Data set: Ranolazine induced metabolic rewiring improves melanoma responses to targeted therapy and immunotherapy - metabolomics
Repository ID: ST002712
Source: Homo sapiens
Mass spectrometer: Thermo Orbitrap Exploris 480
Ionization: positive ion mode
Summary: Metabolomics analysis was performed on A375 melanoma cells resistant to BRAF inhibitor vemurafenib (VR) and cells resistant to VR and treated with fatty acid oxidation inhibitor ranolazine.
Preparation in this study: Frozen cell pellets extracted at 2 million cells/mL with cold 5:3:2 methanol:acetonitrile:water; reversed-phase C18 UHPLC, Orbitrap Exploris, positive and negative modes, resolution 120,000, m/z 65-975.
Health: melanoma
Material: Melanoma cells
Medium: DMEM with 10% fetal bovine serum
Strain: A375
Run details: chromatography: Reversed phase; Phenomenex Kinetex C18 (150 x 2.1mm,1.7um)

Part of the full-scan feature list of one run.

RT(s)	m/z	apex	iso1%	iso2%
243	119.029	9.8e4	-	-
243	235.169	5.3e4	-	-
243	99.014	5.7e5	-	-
243	85.076	1.2e5	-	-
243	116.962	4.4e4	-	-
244	282.910	4.8e4	-	-
244	594.159	5.1e4	-	-
244	163.046	4.9e4	-	-
244	219.174	4.6e4	-	-
244	131.022	4.5e4	-	-
244	403.249	7.0e4	-	-
244	312.253	4.6e4	-	-
244	432.026	7.8e4	-	-
245	90.028	5.2e4	-	-
245	195.138	5.7e4	-	-
245	111.023	5.9e4	-	-
246	98.510	7.1e4	-	-
246	284.286	4.6e4	-	-
246	606.783	9.2e4	-	-
246	113.517	8.9e4	-	-
246	381.131	4.9e4	-	-
246	155.974	4.7e4	-	-
246	99.014	5.4e5	-	-
247	119.029	7.9e4	-	-
247	185.117	4.5e4	-	-
247	321.987	1.4e5	-	-
247	117.530	5.4e4	-	-
247	184.003	4.5e4	-	-
247	144.982	9.1e5	-	-
247	165.994	4.6e4	-	-
248	112.520	1.2e5	-	-
248	142.962	5.0e4	-	-
248	606.920	1.1e5	-	-
248	171.101	5.0e4	-	-
249	112.520	7.5e4	-	-
249	119.029	7.5e4	-	-
249	145.986	4.5e4	-	-
250	102.010	6.1e4	-	-
250	93.004	1.4e5	-	-
250	403.250	6.8e4	-	-
250	113.029	4.7e4	-	-
250	119.528	5.8e4	-	-
250	142.961	4.5e4	-	-
250	301.474	1.6e5	-	-
250	171.102	5.7e4	-	-
251	168.102	4.4e4	-	-
251	94.003	6.4e4	-	-
251	435.295	4.4e4	-	-
252	227.409	1.3e5	-	-
252	197.117	4.4e4	-	-
252	99.512	6.7e5	-	-
252	171.101	7.1e4	-	-
253	99.014	4.8e5	-	-
253	190.993	1.0e5	-	-
253	184.485	4.4e4	-	-
253	123.964	6.6e4	-	-
253	403.219	5.2e4	-	-
254	98.014	6.3e4	-	-
254	113.029	6.3e4	-	-
254	171.102	6.2e4	-	-
254	199.988	2.8e5	-	-
254	189.980	7.6e4	-	-
254	312.253	4.7e4	-	-
255	227.410	1.1e5	-	-
255	90.507	4.6e5	-	-
255	113.029	6.9e4	-	-
255	204.967	5.2e4	-	-
256	117.530	4.9e4	-	-
257	90.507	4.4e5	-	-
257	99.512	7.3e5	-	-
258	283.190	5.1e4	-	-
258	171.102	5.9e4	-	-
258	208.131	5.6e4	-	-
259	171.102	5.7e4	-	-
260	159.965	5.0e4	-	-
260	138.480	4.4e4	-	-
261	99.512	7.4e5	-	-
261	83.039	4.8e4	-	-
261	89.011	4.5e4	-	-
262	185.117	6.6e4	-	-
262	171.101	6.4e4	-	-
263	113.029	7.5e4	-	-
263	159.965	5.1e4	-	-
263	227.409	1.1e5	-	-
263	142.961	4.5e4	-	-
264	99.512	5.9e5	-	-
264	98.014	6.5e4	-	-
264	171.102	5.9e4	-	-
264	99.512	6.8e5	-	-
265	117.055	4.7e4	-	-
265	427.220	4.5e4	-	-
265	99.034	4.4e4	-	-
266	83.517	5.5e4	-	-
267	185.117	5.2e4	-	-
267	171.102	7.2e4	-	-
267	281.267	4.5e4	-	-
269	99.512	7.0e5	-	-
269	113.029	6.0e4	-	-
270	171.102	7.7e4	-	-
270	403.219	5.2e4	-	-
